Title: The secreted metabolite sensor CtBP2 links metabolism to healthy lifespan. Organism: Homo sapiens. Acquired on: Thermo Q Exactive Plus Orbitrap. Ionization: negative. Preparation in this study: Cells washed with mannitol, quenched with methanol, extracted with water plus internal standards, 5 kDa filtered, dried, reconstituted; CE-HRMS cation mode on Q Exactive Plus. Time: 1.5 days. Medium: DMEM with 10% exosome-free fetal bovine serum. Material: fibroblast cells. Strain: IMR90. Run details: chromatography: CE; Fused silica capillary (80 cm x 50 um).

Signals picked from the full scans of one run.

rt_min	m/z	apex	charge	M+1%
12.60	75.562	1.8e4	-	-
12.61	211.001	6.5e3	-	-
12.63	290.967	1.3e4	-	-
12.64	275.017	6.2e3	-	-
12.64	94.981	4.8e4	-	-
12.64	108.996	3.7e4	-	-
12.64	75.561	1.9e4	-	-
12.65	196.951	5.9e3	-	-
12.70	94.981	4.8e4	-	-
12.71	75.562	2.1e4	-	-
12.72	76.970	1.7e4	-	-
12.72	555.994	5.4e3	1	44
12.73	176.936	3.9e4	-	-
12.73	181.072	2.2e4	-	-
12.75	254.913	6.5e3	-	-
12.76	158.925	1.3e4	-	-
12.77	76.970	1.5e4	-	-
12.81	98.974	8.7e3	-	-
12.81	80.963	6.0e3	-	-
12.82	94.981	4.5e4	-	-
12.82	176.936	4.2e4	-	-
12.82	76.970	1.7e4	-	-
12.83	423.161	5.5e3	-	-
12.83	174.947	4.5e4	-	-
12.86	73.029	1.3e4	-	-
12.87	108.996	3.1e4	-	-
12.89	176.936	4.4e4	-	-
12.95	94.981	5.1e4	-	-
12.95	334.879	1.7e4	1	7
12.97	108.996	3.9e4	-	-
12.97	76.970	1.7e4	-	-
13.06	108.996	3.3e4	-	-
13.06	271.057	9.2e3	-	-
13.08	289.068	2.2e4	1	13
13.08	144.030	6.7e3	-	-
13.09	94.981	4.7e4	-	-
13.09	98.974	7.8e3	-	-
13.09	76.970	1.7e4	-	-
13.09	387.044	1.1e4	1	13
13.12	78.958	5.8e3	-	-
13.15	96.960	9.2e3	-	-
13.15	377.911	9.5e3	-	-
13.17	322.970	8.1e3	2	27
13.17	214.978	6.9e3	2	19
13.17	331.975	5.3e3	-	-
13.18	328.923	4.7e4	-	-
13.18	76.970	1.8e4	-	-
13.21	76.970	1.5e4	-	-
13.22	108.996	3.8e4	-	-
13.22	444.972	6.3e3	-	-
13.22	75.562	2.0e4	-	-
13.24	108.996	3.8e4	-	-
13.24	76.970	1.6e4	-	-
13.24	96.968	7.7e3	-	-
13.25	176.936	4.9e4	-	-
13.27	158.925	1.3e4	-	-
13.28	98.974	1.3e4	-	-
13.28	388.944	1.9e4	-	-
13.29	294.927	9.0e3	-	-
13.30	314.905	8.3e3	-	-
13.30	392.904	7.8e3	-	-
13.30	608.835	7.6e3	-	-
13.30	486.921	7.5e3	-	-
13.30	904.731	7.0e3	-	-
13.30	852.283	6.3e3	-	-
13.30	840.311	6.0e3	-	-
13.31	292.923	3.2e5	-	-
13.31	176.936	8.7e4	-	-
13.31	684.830	1.9e4	-	-
13.31	412.882	9.0e3	-	-
13.31	510.859	7.2e3	-	-
13.31	791.321	6.7e3	-	-
13.32	390.900	1.8e5	-	-
13.32	488.877	9.9e4	-	-
13.32	586.854	6.2e4	-	-
13.32	174.947	5.2e4	-	-
13.32	610.799	4.7e4	1	8
13.33	742.332	5.4e3	-	-
13.34	806.753	9.1e3	-	-
13.35	248.957	1.3e4	-	-
13.35	337.928	8.9e3	-	-
13.36	94.981	3.6e4	-	-
13.36	578.887	1.1e4	-	-
13.37	498.921	1.4e4	-	-
13.37	418.955	9.6e3	-	-
13.38	288.940	3.2e4	-	-
13.40	208.974	8.0e3	-	-
13.41	174.947	4.9e4	-	-
13.41	338.988	2.1e4	1	8
13.41	94.981	4.2e4	-	-
13.41	75.561	1.9e4	-	-
13.41	76.970	1.6e4	-	-
13.42	158.925	1.2e4	-	-
13.42	168.991	1.1e4	-	-
13.42	98.974	8.1e3	-	-
13.46	147.030	4.2e4	-	-
13.47	94.981	4.3e4	-	-
13.47	76.970	1.8e4	-	-
13.51	245.007	1.5e4	-	-
13.52	147.030	7.9e4	1	6
